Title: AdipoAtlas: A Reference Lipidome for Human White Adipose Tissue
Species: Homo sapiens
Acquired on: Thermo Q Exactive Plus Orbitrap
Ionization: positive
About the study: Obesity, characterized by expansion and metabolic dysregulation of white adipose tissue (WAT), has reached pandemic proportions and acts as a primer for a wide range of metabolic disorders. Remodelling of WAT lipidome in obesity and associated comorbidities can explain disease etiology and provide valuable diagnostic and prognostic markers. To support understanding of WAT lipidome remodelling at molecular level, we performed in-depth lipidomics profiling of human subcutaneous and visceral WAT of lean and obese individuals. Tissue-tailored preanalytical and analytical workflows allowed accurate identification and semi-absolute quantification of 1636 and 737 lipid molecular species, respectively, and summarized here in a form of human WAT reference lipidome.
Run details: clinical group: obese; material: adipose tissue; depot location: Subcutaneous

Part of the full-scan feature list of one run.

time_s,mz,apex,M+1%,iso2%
6,224.063,6.0e6,-,-
10,158.027,4.9e7,-,-
12,158.027,5.1e7,6,-
12,141.000,1.8e7,-,-
19,141.000,1.6e7,-,-
24,224.063,6.7e6,-,-
27,224.063,6.0e6,-,-
28,158.027,4.4e7,-,-
30,231.116,1.1e7,11,5
30,144.982,1.1e7,-,-
30,102.092,7.9e6,6,-
30,112.076,7.1e6,8,-
35,100.076,6.2e6,9,-
37,214.090,1.1e8,-,-
39,158.027,6.7e6,-,-
42,144.982,9.5e6,-,-
44,100.076,6.1e6,-,-
47,214.090,9.8e7,-,-
57,496.304,7.9e6,48,-
57,498.310,6.0e6,76,-
58,606.370,1.3e7,67,-
58,584.357,1.3e7,56,-
58,562.344,1.2e7,55,-
58,628.383,1.2e7,66,-
58,540.331,1.1e7,55,-
58,650.396,1.0e7,56,-
58,518.317,9.5e6,50,-
58,672.409,7.7e6,68,-
58,226.952,7.0e7,3,1
58,202.180,2.3e7,12,-
58,158.964,1.5e7,-,-
58,362.926,1.3e7,5,-
58,216.923,1.1e7,-,-
58,430.914,9.2e6,11,-
58,474.291,6.5e6,47,-
58,483.635,5.9e6,80,-
59,355.220,9.0e6,29,-
59,114.067,6.7e6,-,-
59,294.939,6.5e6,-,-
59,377.233,1.0e7,36,-
59,399.246,1.0e7,44,-
59,604.354,9.0e6,29,-
59,421.259,8.6e6,39,-
59,443.273,6.2e6,39,-
59,305.157,5.9e6,12,-
60,118.123,4.6e7,7,-
60,173.079,3.3e7,6,-
60,217.105,2.4e7,9,-
60,344.228,2.2e7,17,-
60,300.202,2.0e7,13,-
60,388.254,1.8e7,18,-
60,316.212,1.3e7,19,-
60,476.307,1.2e7,25,-
60,520.333,1.1e7,22,4
60,560.328,1.0e7,27,-
60,261.131,1.0e7,10,-
60,283.175,9.8e6,14,-
60,256.175,9.2e6,12,-
60,516.302,9.2e6,22,-
60,648.380,7.7e6,32,-
60,314.181,7.6e6,15,-
60,472.276,7.5e6,21,-
60,358.207,6.8e6,16,-
60,275.110,6.8e6,14,-
60,608.385,6.7e6,27,-
60,231.084,6.2e6,-,-
60,195.123,4.0e7,8,-
60,239.149,2.7e7,11,-
60,151.097,1.7e7,-,-
60,432.280,1.4e7,21,-
60,564.359,9.4e6,26,-
65,123.056,1.6e7,7,-
65,235.181,1.1e7,16,-
66,133.076,2.4e7,9,-
66,296.170,6.2e6,13,-
66,172.072,6.3e6,7,-
67,218.129,1.3e7,14,-
67,256.015,6.9e6,10,69
67,275.212,6.4e6,20,-
72,165.048,9.8e6,9,5
73,158.027,7.9e6,-,-
74,256.208,7.0e6,15,-
76,100.076,5.9e6,-,-
78,207.159,5.5e7,11,1
78,224.186,1.5e7,10,1
79,238.106,1.9e7,-,-
81,237.102,1.2e8,-,-
81,225.069,9.0e6,12,-
83,205.080,8.4e7,0,5
83,206.083,9.9e6,5,-
86,144.982,7.6e6,-,-
87,158.027,6.3e6,-,-
97,144.982,7.6e6,-,-
98,213.102,7.3e6,-,-
101,228.196,1.5e7,14,1
113,158.027,7.1e6,-,-
116,100.076,6.0e6,-,-
120,144.982,8.9e6,-,-
123,286.144,2.0e7,-,-
124,277.201,1.8e7,15,1
124,294.228,1.8e7,15,1
124,171.138,1.5e7,10,1
124,158.027,6.9e6,-,-
137,158.027,7.0e6,-,-
144,158.027,6.9e6,-,-
146,432.238,4.2e7,26,3
146,460.269,2.5e7,27,4
146,415.212,5.2e7,26,4
146,119.086,6.6e6,-,-
155,144.982,8.1e6,-,-
157,144.982,8.2e6,-,-
160,144.982,7.9e6,-,-
162,158.027,7.7e6,-,-
163,144.982,7.8e6,-,-
164,358.201,6.1e6,22,2
172,158.027,7.2e6,-,-
175,158.027,7.1e6,-,-
177,144.982,7.4e6,-,-
181,144.982,7.5e6,-,-
182,158.027,6.9e6,-,-
187,144.982,7.8e6,-,-
189,144.982,8.0e6,-,-
189,100.076,6.1e6,-,-
191,158.027,7.2e6,-,-
193,144.982,7.8e6,-,-
196,144.982,8.0e6,-,-
203,158.027,7.6e6,-,-
209,294.206,2.5e7,19,2
209,221.117,6.4e6,14,-
211,235.169,8.5e6,-,-
211,144.982,8.0e6,-,-
213,304.300,1.5e7,23,2
218,144.982,7.7e6,-,-
226,267.172,2.7e7,13,1
226,211.109,6.6e6,9,1
231,144.982,7.8e6,-,-
238,308.256,7.4e6,18,-
239,286.274,9.8e6,18,-
239,149.023,1.9e7,-,-
241,158.027,7.3e6,-,-
244,149.023,6.8e7,-,-
248,158.027,7.3e6,-,-
250,206.089,1.2e7,6,-
252,279.159,2.4e8,17,1
252,149.023,1.9e8,0,1
252,205.086,8.7e7,12,1
252,150.027,1.7e7,4,1
252,158.027,8.3e6,-,-
252,301.141,3.5e7,17,-
252,324.217,2.4e7,19,2
252,317.115,7.7e6,-,-
255,149.023,1.2e8,-,-
260,100.076,6.3e6,-,-
263,158.027,7.5e6,-,-
268,158.027,7.7e6,-,-
270,288.290,1.1e7,17,2
270,144.982,8.6e6,-,-
270,310.272,7.0e6,19,2
289,100.076,6.3e6,-,-
292,158.027,7.6e6,-,-
296,144.982,8.2e6,-,-
297,322.272,4.5e7,19,2
298,300.290,8.3e7,19,2
298,282.279,2.1e7,18,-
301,332.331,9.9e6,25,3
303,158.027,8.3e6,-,-
308,144.982,9.1e6,-,-
312,482.369,6.7e6,25,5
314,438.343,9.1e6,26,3
315,158.027,8.8e6,-,-
316,394.316,1.1e7,21,2
316,350.290,9.7e6,19,2
316,227.201,6.5e6,-,-
318,100.076,6.3e6,-,-
321,144.982,9.1e6,-,-
334,144.982,9.2e6,-,-
341,158.027,8.8e6,-,-
341,216.085,6.1e6,-,-
347,158.027,8.1e6,-,-
356,158.027,8.8e6,-,-
358,144.982,9.0e6,-,-
358,694.404,6.7e6,40,9
360,158.027,8.6e6,-,-
362,650.378,9.3e6,35,7
364,606.352,9.1e6,32,9
367,562.326,7.6e6,28,9
369,144.982,8.8e6,-,-
375,144.982,8.8e6,-,-
376,100.076,6.0e6,-,-
377,158.027,8.9e6,-,-
378,104.107,7.7e6,-,-
379,496.340,2.9e7,25,4
380,104.107,8.6e6,-,-
389,275.258,5.9e6,17,2
393,529.399,3.9e7,27,4
393,104.107,1.4e7,5,-
395,216.085,6.3e6,-,-
396,158.027,9.2e6,-,-
398,104.107,1.3e7,-,-
398,522.356,7.2e6,28,-
399,104.107,1.2e7,-,-
401,144.982,8.7e6,-,-
404,100.076,6.3e6,-,-
405,280.263,6.9e6,18,2
414,216.085,6.1e6,-,-
416,420.332,1.7e7,24,3
424,144.982,9.6e6,-,-
427,100.076,6.3e6,-,-
431,216.085,6.4e6,-,-
434,144.982,8.9e6,-,-
441,144.982,9.6e6,-,-
445,144.982,9.6e6,-,-
449,214.090,1.5e8,-,-
449,158.027,9.8e6,-,-
449,216.085,6.5e6,-,-
454,144.982,9.4e6,-,-
459,144.982,9.4e6,-,-
463,158.027,9.7e6,-,-
465,144.982,9.7e6,-,-
468,158.027,8.6e6,-,-
473,144.982,9.9e6,-,-
476,100.076,6.0e6,-,-
479,256.263,1.3e7,17,1
482,158.027,9.8e6,-,-
482,216.085,6.6e6,-,-
484,144.982,9.7e6,-,-
485,100.076,6.2e6,-,-
494,144.982,9.5e6,-,-
495,158.027,9.0e6,-,-
496,282.279,1.4e7,22,2
498,158.027,9.8e6,-,-
500,144.982,9.1e6,-,-
502,144.982,1.0e7,-,-
504,158.027,9.2e6,-,-
511,158.027,1.0e7,-,-
512,144.982,9.9e6,-,-
515,524.371,1.6e7,30,4
516,144.982,9.6e6,-,-
518,100.076,6.1e6,-,-
525,100.076,6.2e6,-,-
526,158.027,9.6e6,-,-
526,144.982,9.8e6,-,-
530,144.982,9.3e6,-,-
532,379.282,1.5e7,23,3
535,158.027,1.1e7,-,-
543,144.982,9.4e6,-,-
544,158.027,1.1e7,-,-
547,518.457,1.2e7,37,6
549,144.982,1.1e7,-,-
549,100.076,6.0e6,-,-
552,158.027,1.1e7,-,-
558,383.371,3.4e7,-,-
560,382.368,1.8e8,25,3
561,404.350,3.8e7,24,-
564,100.076,6.6e6,-,-
566,165.091,8.2e6,12,-
566,429.373,7.3e6,32,4
567,158.027,1.1e7,-,-
567,216.085,7.6e6,-,-
572,144.982,1.0e7,-,-
573,158.027,1.0e7,-,-
578,144.982,9.9e6,-,-
581,284.295,9.9e6,-,-
588,158.027,1.1e7,-,-
590,409.331,8.3e6,25,4
592,401.341,1.2e7,27,4
595,100.076,6.2e6,-,-
596,144.982,1.1e7,-,-
598,158.027,1.0e7,-,-
606,565.404,6.0e6,43,9
608,158.027,1.1e7,-,-
608,216.085,7.8e6,-,-
610,444.405,9.2e7,29,4
610,466.387,7.0e7,28,4
611,144.982,9.3e6,-,-
615,310.310,2.1e7,23,2
615,284.295,1.6e7,19,2
617,149.023,8.8e6,-,-
620,391.284,3.4e7,26,-
620,144.982,1.0e7,-,-
621,413.266,8.3e6,27,3
622,158.027,1.2e7,-,-
624,144.982,1.0e7,-,-
627,158.027,1.0e7,-,-
629,144.982,1.0e7,-,-
633,144.982,9.9e6,-,-
633,100.076,6.2e6,-,-
634,371.315,7.6e6,21,2
640,336.326,1.4e7,24,-
641,144.982,1.1e7,-,-
649,381.297,8.3e6,21,3
652,144.982,1.0e7,-,-
653,158.027,1.1e7,-,-
659,144.982,1.0e7,-,-
661,158.027,1.0e7,-,-
661,100.076,6.1e6,-,-
668,144.982,1.0e7,-,-
669,158.027,1.2e7,-,-
672,158.027,9.8e6,-,-
680,158.027,1.1e7,8,-
681,158.027,1.3e7,-,-
688,158.027,1.2e7,-,-
697,144.982,1.0e7,-,-
703,144.982,1.0e7,-,-
707,100.076,7.1e6,-,-
708,565.404,8.8e6,45,9
712,428.410,6.1e7,28,4
712,450.392,3.4e7,28,-
713,144.982,1.0e7,-,-
714,144.982,9.7e6,-,-
716,216.085,8.2e6,-,-
719,100.076,6.6e6,-,-
725,158.027,1.1e7,7,-
728,144.982,9.6e6,-,-
729,144.982,1.0e7,-,-
734,100.076,6.4e6,-,-
736,361.327,8.4e6,11,-
736,338.342,7.5e8,23,2
736,675.676,5.3e7,49,11
738,360.323,3.5e7,-,-
738,214.090,1.8e8,0,-
738,158.027,1.2e7,6,-
738,383.399,6.8e6,29,-
751,100.076,5.9e6,-,-
754,158.027,1.2e7,-,-
759,144.982,1.0e7,-,-
760,100.076,6.5e6,-,-
765,216.085,8.0e6,-,-
765,158.027,1.2e7,-,-
768,158.027,1.2e7,-,-
771,214.090,1.7e8,-,-
771,158.027,1.3e7,-,-
772,647.512,1.8e7,-,-
775,828.544,7.0e6,48,13
775,648.515,6.9e6,21,-
775,100.076,5.9e6,-,-
780,158.027,1.1e7,-,-
782,144.982,1.0e7,-,-
786,158.027,1.2e7,7,-
786,216.085,8.4e6,-,-
787,100.076,6.3e6,-,-
790,144.982,1.0e7,-,-
790,216.085,7.8e6,-,-
791,158.027,1.2e7,-,-
793,158.027,1.1e7,-,-
794,100.076,5.9e6,-,-
800,644.510,9.1e6,41,9
800,666.491,2.3e7,40,8
802,429.373,3.8e7,31,5
804,469.365,1.5e7,31,-
806,100.076,7.1e6,-,-
807,144.982,1.0e7,-,-
807,158.027,1.2e7,-,-
811,158.027,1.3e7,7,-
816,100.076,6.4e6,-,-
819,100.076,5.9e6,-,-
820,158.027,1.3e7,7,-
823,100.076,6.0e6,-,-
831,158.027,1.2e7,7,1
831,216.085,8.7e6,-,-
833,144.982,9.7e6,-,-
836,158.027,1.3e7,-,-
847,158.027,1.3e7,-,-
848,100.076,7.4e6,-,-
849,366.373,1.0e7,26,3
855,158.027,1.3e7,-,-
856,214.090,2.0e8,0,4
861,158.027,1.2e7,-,-
861,216.085,8.1e6,-,-
862,144.982,1.0e7,-,-
863,158.027,1.2e7,-,-
864,340.357,1.2e7,23,-
864,464.446,1.4e7,31,5
865,504.439,3.1e7,30,5
865,482.457,2.5e7,32,5
870,158.027,1.3e7,6,5
874,144.982,9.1e6,-,-
878,675.543,2.4e7,41,9
878,697.525,6.6e6,39,9
882,144.982,9.3e6,-,-
883,158.027,1.2e7,7,-
888,144.982,9.3e6,-,-
889,701.559,4.1e7,43,10
889,723.541,1.3e7,42,9
891,158.027,1.3e7,7,4
892,409.310,6.2e6,30,-
896,158.027,1.4e7,7,-
899,144.982,9.3e6,-,-
902,484.472,4.5e7,33,6
902,506.454,3.0e7,32,5
902,100.076,7.0e6,-,-
904,158.027,1.3e7,-,-
904,216.085,9.1e6,-,-
906,429.373,9.8e6,29,5
909,385.346,7.7e7,31,4
909,158.027,1.4e7,-,-
913,216.085,8.5e6,-,-
916,144.982,9.4e6,-,-
923,158.027,1.4e7,6,-
923,216.085,8.9e6,-,-
